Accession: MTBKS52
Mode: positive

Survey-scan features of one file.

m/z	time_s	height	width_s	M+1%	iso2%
279.234	710	5.4e1	12	-	-
337.274	710	4.2e1	6	-	-
113.017	710	2.3e1	11	-	-
154.993	710	1.5e1	3	-	-
141.965	711	5.4e1	8	-	-
111.982	711	9.8e0	4	-	-
139.990	711	4.9e1	7	-	-
185.985	711	6.1e0	4	-	-
284.911	713	5.1e0	6	-	-
113.967	713	4.2e1	6	-	-
704.497	713	8.1e0	5	-	-
522.282	714	3.6e1	6	-	-
496.333	714	2.4e1	4	-	-
313.913	714	9.0e0	4	-	-
151.952	714	7.1e0	3	-	-
158.002	715	2.5e1	6	-	-
454.366	715	2.4e1	4	-	-
113.017	715	1.8e1	5	-	-
145.954	716	1.2e1	3	-	-
140.995	716	2.1e1	3	-	-
423.331	716	1.7e1	3	-	-
381.345	716	1.6e1	4	-	-
154.999	716	1.3e1	4	-	-
130.006	716	1.1e1	5	-	-
425.363	716	9.1e0	3	-	-
113.963	717	3.5e1	4	-	-
396.332	717	2.7e1	7	-	-
102.134	717	6.6e0	4	-	-
349.296	717	8.1e0	4	-	-
108.964	718	5.1e0	3	-	-
401.290	718	4.6e1	8	-	-
182.973	719	2.5e1	12	-	-
402.300	719	1.5e1	6	-	-
141.985	719	2.4e1	4	-	-
130.964	719	1.6e1	4	-	-
467.357	719	1.5e1	4	-	-
184.989	720	2.7e1	6	-	-
128.953	720	2.5e1	14	-	-
380.330	720	4.3e1	7	-	-
357.263	720	3.8e1	8	-	-
411.359	720	1.0e1	6	-	-
126.965	720	9.1e0	7	-	-
154.964	720	9.1e0	3	-	-
241.885	721	1.5e1	5	-	-
704.511	721	1.3e1	4	-	-
454.291	721	4.5e1	4	-	-
111.519	721	3.2e1	15	-	-
366.317	721	2.9e1	3	-	-
113.018	721	1.7e1	6	-	-
393.314	721	1.3e1	4	-	-
100.010	721	1.3e1	8	-	-
313.231	722	1.9e1	7	-	-
433.236	722	1.6e1	4	-	-
113.965	722	4.0e1	46	-	-
111.522	722	3.0e1	5	-	-
410.347	722	2.9e1	4	-	-
261.230	723	9.7e0	6	-	-
102.091	723	6.1e0	5	-	-
143.961	724	3.6e1	16	-	-
112.517	724	2.0e1	10	-	-
397.357	724	6.1e0	5	-	-
241.883	724	1.6e1	3	-	-
394.341	724	1.4e1	6	-	-
572.431	725	2.4e1	4	-	-
145.957	725	1.1e1	2	-	-
455.383	725	9.6e0	2	-	-
115.965	726	3.1e1	21	-	-
499.384	726	1.1e1	4	-	-
468.396	726	1.9e1	4	-	-
528.408	727	4.8e1	5	-	-
497.342	727	4.6e1	8	-	-
379.303	727	3.7e1	12	-	-
140.997	727	2.1e1	6	-	-
165.988	727	1.4e1	8	-	-
542.425	727	1.2e1	5	-	-
511.387	727	8.1e0	5	-	-
113.014	727	2.3e1	8	-	-
241.886	727	1.5e1	9	-	-
258.906	727	9.1e0	5	-	-
139.017	727	6.1e0	9	-	-
423.329	728	2.9e1	4	-	-
117.958	728	1.6e1	5	-	-
489.337	728	3.3e1	6	-	-
498.385	728	2.9e1	10	-	-
130.965	728	2.1e1	5	-	-
352.298	728	1.9e1	6	-	-
469.380	728	1.4e1	6	-	-
102.503	729	5.1e0	3	-	-
336.297	729	5.2e1	3	-	-
141.959	729	4.4e1	7	-	-
184.987	729	3.6e1	9	-	-
396.331	730	4.8e1	5	-	-
445.304	730	4.7e1	4	-	-
411.354	730	1.7e1	5	-	-
243.890	730	1.2e1	4	-	-
139.989	730	5.3e1	23	-	-
291.254	731	2.9e1	5	-	-
410.350	731	4.4e1	7	-	-
145.954	731	1.6e1	4	-	-
349.296	731	1.5e1	7	-	-
